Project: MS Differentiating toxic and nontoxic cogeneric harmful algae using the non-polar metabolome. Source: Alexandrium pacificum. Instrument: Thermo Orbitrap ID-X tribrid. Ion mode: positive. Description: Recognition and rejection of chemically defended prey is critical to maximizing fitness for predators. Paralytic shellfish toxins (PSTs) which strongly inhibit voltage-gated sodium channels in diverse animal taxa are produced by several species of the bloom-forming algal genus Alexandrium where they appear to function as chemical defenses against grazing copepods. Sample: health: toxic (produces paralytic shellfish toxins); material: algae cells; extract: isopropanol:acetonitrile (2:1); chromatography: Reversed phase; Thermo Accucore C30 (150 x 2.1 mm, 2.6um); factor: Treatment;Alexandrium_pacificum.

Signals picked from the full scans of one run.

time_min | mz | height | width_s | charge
7.83 | 458.421 | 5.4e5 | 5 | -
7.83 | 1599.440 | 4.8e5 | 3 | 1
7.84 | 928.776 | 2.7e6 | 4 | 1
7.84 | 493.408 | 5.2e5 | 6 | -
7.84 | 1025.757 | 4.7e5 | 2 | 1
7.84 | 1141.841 | 6.0e5 | 4 | 1
7.84 | 988.869 | 5.5e5 | 4 | 1
7.84 | 413.266 | 4.6e5 | 4 | -
7.85 | 925.726 | 1.9e6 | 3 | 1
7.85 | 857.743 | 1.5e6 | 9 | 1
7.85 | 909.731 | 7.1e5 | 3 | 1
7.85 | 998.819 | 5.5e5 | 2 | -
7.86 | 906.755 | 3.0e6 | 6 | 1
7.86 | 990.848 | 2.4e6 | 3 | 1
7.86 | 975.741 | 2.0e6 | 3 | 1
7.86 | 932.770 | 1.4e6 | 6 | -
7.86 | 866.781 | 1.0e6 | 4 | 1
7.86 | 974.854 | 9.6e5 | 4 | 1
7.86 | 962.875 | 9.4e5 | 4 | 1
7.86 | 948.802 | 7.5e5 | 3 | -
7.86 | 976.890 | 4.6e5 | 3 | 1
7.87 | 1136.885 | 3.0e6 | 7 | 1
7.87 | 1040.864 | 2.9e6 | 3 | 1
7.87 | 892.797 | 2.6e6 | 6 | 1
7.87 | 1054.880 | 1.8e6 | 3 | 1
7.87 | 830.724 | 1.4e6 | 8 | 1
7.87 | 1072.833 | 1.2e6 | 4 | 1
7.87 | 880.718 | 1.1e6 | 3 | 1
7.87 | 947.780 | 8.4e5 | 3 | -
7.87 | 1461.184 | 5.6e5 | 4 | 1
7.88 | 849.695 | 3.2e6 | 6 | 1
7.88 | 901.805 | 6.3e5 | 5 | -
7.88 | 1799.497 | 5.9e5 | 2 | -
7.89 | 876.765 | 2.4e6 | 4 | 1
7.89 | 1700.399 | 1.7e6 | 4 | 1
7.89 | 1727.417 | 9.2e5 | 8 | -
7.89 | 545.457 | 8.5e5 | 4 | -
7.89 | 1625.372 | 7.5e5 | 4 | 1
7.89 | 1650.383 | 7.0e5 | 3 | 1
7.89 | 860.771 | 6.4e5 | 4 | -
7.89 | 848.751 | 4.6e5 | 4 | -
7.90 | 847.749 | 3.1e6 | 4 | 1
7.90 | 898.767 | 1.5e6 | 4 | -
7.90 | 950.817 | 1.5e6 | 4 | 1
7.90 | 1847.506 | 5.6e5 | 3 | -
7.90 | 1821.490 | 5.2e5 | 7 | 1
7.91 | 926.781 | 3.6e6 | 4 | 1
7.91 | 922.786 | 3.1e6 | 3 | -
7.91 | 1771.475 | 2.8e6 | 6 | 1
7.91 | 1643.413 | 1.7e6 | 3 | 1
7.91 | 873.774 | 1.3e6 | 4 | -
7.91 | 859.750 | 8.8e5 | 4 | -
7.91 | 840.766 | 5.6e5 | 6 | -
7.91 | 935.781 | 5.0e5 | 4 | -
7.92 | 923.789 | 3.0e6 | 3 | 1
7.92 | 1486.109 | 2.4e6 | 4 | 1
7.92 | 874.786 | 2.1e6 | 4 | 1
7.92 | 173.448 | 1.7e6 | 6 | -
7.92 | 1674.384 | 1.5e6 | 4 | 1
7.92 | 523.472 | 1.4e6 | 4 | 1
7.92 | 1750.415 | 1.1e6 | 4 | 1
7.92 | 549.488 | 8.1e5 | 5 | -
7.92 | 1624.368 | 7.5e5 | 4 | -
7.92 | 1515.461 | 6.6e5 | 4 | 1
7.92 | 1501.215 | 5.9e5 | 3 | -
7.92 | 1850.877 | 5.3e5 | 6 | -
7.93 | 856.739 | 1.9e6 | 9 | -
7.93 | 780.708 | 1.6e6 | 4 | 1
7.93 | 1693.429 | 9.8e5 | 3 | 1
7.93 | 1724.400 | 9.5e5 | 4 | 1
7.93 | 910.786 | 8.9e5 | 6 | 1
7.94 | 1574.160 | 1.1e6 | 4 | 1
7.94 | 1475.200 | 1.0e6 | 4 | 1
7.94 | 1753.427 | 8.8e5 | 4 | -
7.94 | 889.668 | 7.9e5 | 3 | -
7.94 | 941.682 | 4.8e5 | 3 | -
7.95 | 1647.448 | 3.9e6 | 3 | 1
7.95 | 1773.486 | 2.4e6 | 9 | -
7.95 | 926.817 | 1.6e6 | 6 | -
7.95 | 1602.183 | 1.2e6 | 4 | 1
7.95 | 1024.869 | 1.0e6 | 4 | 1
7.95 | 1502.219 | 6.1e5 | 4 | -
7.95 | 1755.480 | 5.7e5 | 3 | -
7.95 | 959.746 | 5.4e5 | 3 | -
7.95 | 754.692 | 1.7e6 | 5 | 1
7.95 | 1776.430 | 7.8e5 | 4 | 1
7.95 | 1675.458 | 7.5e5 | 2 | -
7.95 | 891.885 | 7.4e5 | 3 | -
7.95 | 1750.483 | 5.9e5 | 5 | -
7.95 | 975.821 | 5.8e5 | 7 | -
7.95 | 1080.896 | 5.2e5 | 4 | -
7.96 | 1174.880 | 3.1e6 | 4 | 1
7.96 | 764.749 | 2.8e6 | 4 | 1
7.96 | 851.854 | 1.4e6 | 4 | 1
7.96 | 1797.491 | 1.2e6 | 4 | 1
7.96 | 877.870 | 1.2e6 | 4 | 1
7.96 | 1014.885 | 7.4e5 | 3 | 1
7.96 | 1066.880 | 6.4e5 | 4 | -
7.96 | 686.612 | 4.7e5 | 4 | -
7.97 | 1774.493 | 2.0e6 | 8 | 1
7.97 | 790.765 | 1.6e6 | 4 | 1
7.97 | 976.833 | 1.2e6 | 4 | 1
7.97 | 1000.869 | 8.5e5 | 4 | 1
7.97 | 943.843 | 8.2e5 | 9 | -
7.97 | 1112.885 | 7.4e5 | 10 | 1
7.97 | 962.817 | 5.2e5 | 4 | 1
7.97 | 575.503 | 4.6e5 | 3 | -
7.98 | 1016.864 | 2.4e6 | 4 | 1
7.98 | 1823.507 | 1.7e6 | 4 | 1
7.98 | 1030.880 | 1.4e6 | 4 | 1
7.98 | 806.724 | 1.2e6 | 7 | 1
7.98 | 865.870 | 1.1e6 | 4 | -
7.98 | 892.889 | 6.9e5 | 4 | -
7.98 | 1099.852 | 6.1e5 | 4 | -
7.98 | 1042.875 | 5.3e5 | 7 | -
7.98 | 1098.849 | 5.0e5 | 4 | -
7.99 | 949.805 | 3.2e6 | 4 | -
7.99 | 479.392 | 1.6e6 | 8 | -
7.99 | 1040.864 | 1.5e6 | 4 | -
7.99 | 951.741 | 1.5e6 | 4 | 1
7.99 | 932.770 | 1.4e6 | 4 | 1
7.99 | 854.760 | 1.2e6 | 3 | 1
7.99 | 941.700 | 7.3e5 | 4 | 1
7.99 | 1055.883 | 7.0e5 | 3 | 1
7.99 | 173.449 | 6.6e5 | 4 | -
7.99 | 1828.462 | 6.3e5 | 3 | 1
7.99 | 1849.522 | 6.0e5 | 4 | 1
7.99 | 1167.856 | 5.5e5 | 7 | -
7.99 | 1874.526 | 5.1e5 | 3 | 1
8.00 | 1162.901 | 3.3e6 | 7 | 1
8.00 | 975.741 | 1.0e6 | 3 | 1
8.00 | 1776.501 | 5.1e5 | 7 | -
8.01 | 944.770 | 3.5e6 | 4 | 1
8.01 | 1186.901 | 1.7e6 | 9 | 1
8.01 | 1779.449 | 7.8e5 | 6 | 1
8.01 | 458.420 | 5.2e5 | 9 | -
8.02 | 1143.856 | 7.3e5 | 4 | -
8.02 | 902.760 | 6.8e5 | 4 | 1
8.02 | 1194.875 | 6.6e5 | 3 | -
8.02 | 1168.860 | 4.7e5 | 6 | -
8.02 | 891.684 | 4.6e5 | 6 | 1
8.03 | 1138.901 | 2.4e6 | 10 | 1
8.03 | 901.726 | 1.1e6 | 3 | -
8.03 | 1728.430 | 7.5e5 | 4 | 1
8.03 | 1115.904 | 6.2e5 | 6 | -
8.04 | 898.777 | 2.8e6 | 3 | 1
8.04 | 966.848 | 1.8e6 | 3 | -
8.04 | 1600.177 | 1.4e6 | 4 | 1
8.04 | 980.863 | 1.2e6 | 3 | 1
8.04 | 1702.415 | 8.3e5 | 6 | 1
8.05 | 1697.460 | 1.9e6 | 5 | 1
8.05 | 934.786 | 7.8e5 | 6 | -
8.06 | 1500.124 | 1.3e6 | 6 | 1
8.06 | 976.869 | 3.1e6 | 3 | 1
8.06 | 916.824 | 3.1e6 | 4 | -
8.06 | 972.802 | 2.7e6 | 4 | 1
8.06 | 1748.479 | 1.3e6 | 4 | 1
8.06 | 1783.512 | 7.4e5 | 3 | 1
8.06 | 1284.990 | 6.7e5 | 2 | -
8.06 | 934.823 | 6.6e5 | 3 | 1
8.06 | 1220.958 | 6.5e5 | 2 | -
8.06 | 912.750 | 6.3e5 | 4 | -
8.06 | 1259.998 | 5.3e5 | 4 | -
8.06 | 1860.547 | 4.9e5 | 3 | -
8.07 | 1040.901 | 3.0e6 | 3 | 1
8.07 | 978.849 | 2.7e6 | 4 | 1
8.07 | 961.762 | 2.0e6 | 4 | 1
8.07 | 1164.915 | 2.0e6 | 13 | 1
8.07 | 858.755 | 1.8e6 | 6 | 1
8.07 | 808.754 | 1.8e6 | 4 | -
8.07 | 990.885 | 1.7e6 | 4 | 1
8.07 | 852.765 | 1.6e6 | 4 | 1
8.07 | 1621.429 | 1.4e6 | 3 | 1
8.07 | 949.796 | 1.4e6 | 5 | -
8.07 | 984.838 | 1.2e6 | 4 | 1
8.07 | 826.750 | 9.3e5 | 3 | 1
8.07 | 900.714 | 9.1e5 | 4 | -
8.07 | 1270.974 | 6.9e5 | 4 | 1
8.07 | 1677.404 | 6.8e5 | 5 | -
8.07 | 1809.527 | 6.6e5 | 3 | 1
8.07 | 1205.851 | 6.1e5 | 3 | 1
8.07 | 1626.385 | 6.0e5 | 3 | 1
8.07 | 983.817 | 5.2e5 | 3 | 1
8.08 | 1721.466 | 2.4e6 | 4 | 1
8.08 | 1647.444 | 1.3e6 | 3 | 1
8.08 | 1671.445 | 1.2e6 | 5 | 1
8.08 | 1733.496 | 1.0e6 | 3 | 1
8.08 | 911.747 | 6.6e5 | 4 | -
8.08 | 724.661 | 6.2e5 | 5 | 1
8.08 | 1595.414 | 5.5e5 | 3 | 1
8.08 | 1652.398 | 4.9e5 | 4 | 1
8.09 | 1720.466 | 1.2e6 | 4 | -
8.09 | 549.488 | 8.4e5 | 4 | 1
8.09 | 1707.481 | 7.3e5 | 2 | 1
8.09 | 922.844 | 5.5e5 | 4 | 1
8.09 | 815.653 | 5.2e5 | 3 | -
8.09 | 824.761 | 4.9e5 | 4 | -
8.10 | 1545.398 | 3.7e6 | 3 | 1
8.10 | 797.733 | 3.5e6 | 4 | 1
8.10 | 1189.920 | 3.3e6 | 10 | -
